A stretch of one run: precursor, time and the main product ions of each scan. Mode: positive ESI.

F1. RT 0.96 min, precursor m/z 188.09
84.042 | 82
100.040 | 35
110.038 | 39
110.902 | 61
113.983 | 77
116.112 | 50
116.977 | 38
125.961 | 469
128.123 | 200
141.894 | 306
143.971 | 50
146.100 | 170
146.841 | 66
151.946 | 44
156.086 | 103
160.030 | 147
160.981 | 34
170.071 | 999
171.055 | 348
178.998 | 30

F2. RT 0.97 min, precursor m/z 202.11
81.029 | 31
83.938 | 69
86.094 | 71
97.971 | 35
99.098 | 47
99.896 | 46
111.864 | 32
115.062 | 40
125.065 | 71
125.916 | 298
128.002 | 33
129.062 | 68
129.997 | 148
131.020 | 45
139.999 | 91
142.028 | 268
143.056 | 88
144.011 | 41
152.102 | 87
153.916 | 97
156.097 | 46
157.151 | 33
158.141 | 103
159.080 | 33
160.045 | 609
160.970 | 238
165.995 | 151
171.818 | 35
174.088 | 296
180.854 | 48
184.065 | 999
184.976 | 466

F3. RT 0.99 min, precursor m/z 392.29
148.834 | 999
149.937 | 518
167.019 | 177
168.081 | 46
229.196 | 40
248.975 | 107
273.914 | 47
279.937 | 89
282.293 | 41
323.833 | 33
334.058 | 34
339.316 | 95
346.035 | 125
347.159 | 122
364.059 | 64
374.008 | 360
375.066 | 79
383.226 | 89

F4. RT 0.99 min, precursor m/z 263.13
134.821 | 30
137.180 | 30
146.843 | 62
162.002 | 44
167.020 | 34
180.181 | 31
189.131 | 45
189.962 | 30
191.029 | 62
199.004 | 32
203.234 | 157
205.257 | 66
207.162 | 81
217.047 | 340
220.087 | 43
221.081 | 179
222.092 | 43
227.055 | 92
230.965 | 93
234.128 | 32
235.293 | 224
244.974 | 999
246.110 | 62

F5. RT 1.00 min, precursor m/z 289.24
127.155 | 51
135.172 | 56
159.056 | 36
165.104 | 58
178.890 | 45
191.221 | 36
207.061 | 32
211.192 | 36
212.029 | 40
219.227 | 43
220.263 | 30
225.186 | 37
227.027 | 46
229.064 | 60
233.148 | 39
235.067 | 36
243.208 | 209
243.950 | 197
247.128 | 50
253.071 | 179
257.138 | 37
258.016 | 32
271.070 | 999
272.189 | 213

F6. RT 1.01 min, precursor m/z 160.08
58.898 | 41
67.999 | 62
71.980 | 60
76.030 | 33
77.031 | 62
84.056 | 63
86.958 | 42
87.994 | 66
96.946 | 41
98.069 | 157
98.995 | 61
104.116 | 37
113.930 | 121
116.080 | 75
118.060 | 169
119.031 | 90
123.961 | 30
128.138 | 376
132.101 | 315
140.167 | 177
142.008 | 999
142.967 | 144

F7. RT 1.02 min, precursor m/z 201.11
111.107 | 116
113.879 | 48
128.856 | 523
141.072 | 82
155.048 | 92
156.077 | 63
157.053 | 43
159.090 | 108
160.008 | 220
165.171 | 89
169.168 | 132
173.137 | 70
183.021 | 999
183.873 | 69

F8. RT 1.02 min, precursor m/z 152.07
82.920 | 198
95.964 | 32
109.889 | 999
110.928 | 190
111.903 | 56
123.944 | 279
125.053 | 117
134.030 | 233
135.004 | 137

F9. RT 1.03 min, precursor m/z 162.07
71.994 | 43
118.044 | 39
118.874 | 325
119.916 | 999
137.982 | 64
138.987 | 44
143.918 | 92
145.095 | 33

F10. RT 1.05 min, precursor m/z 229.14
128.865 | 191
146.877 | 234
156.981 | 37
169.125 | 42
182.950 | 71
185.104 | 48
187.013 | 53
188.055 | 49
192.979 | 84
201.110 | 77
211.054 | 999
212.202 | 39

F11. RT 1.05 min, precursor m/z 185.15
70.938 | 35
96.989 | 48
107.071 | 44
109.122 | 37
121.005 | 39
125.041 | 65
139.061 | 97
140.955 | 82
142.135 | 32
142.951 | 179
143.855 | 99
149.101 | 326
152.956 | 96
157.010 | 102
166.965 | 999
167.992 | 131

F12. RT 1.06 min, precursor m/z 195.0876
88.920 | 105
106.924 | 42
111.149 | 31
124.976 | 65
133.035 | 104
134.975 | 154
135.998 | 101
136.921 | 39
137.923 | 430
138.863 | 51
149.092 | 292
150.088 | 67
151.093 | 74
153.128 | 173
153.930 | 117
158.901 | 48
163.135 | 64
167.158 | 185
176.212 | 42
176.998 | 999
178.128 | 68

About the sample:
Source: Ircinia campana
Instrument: 7T LTQ FT Ultra, Thermo Fisher Scientific
Sample: setting: near-shore hard bottom reef; method: reverse phase LC, positive ESI, FT-ICR; material: seawater dissolved organic matter extract; treatment: inhalant reef water
Project: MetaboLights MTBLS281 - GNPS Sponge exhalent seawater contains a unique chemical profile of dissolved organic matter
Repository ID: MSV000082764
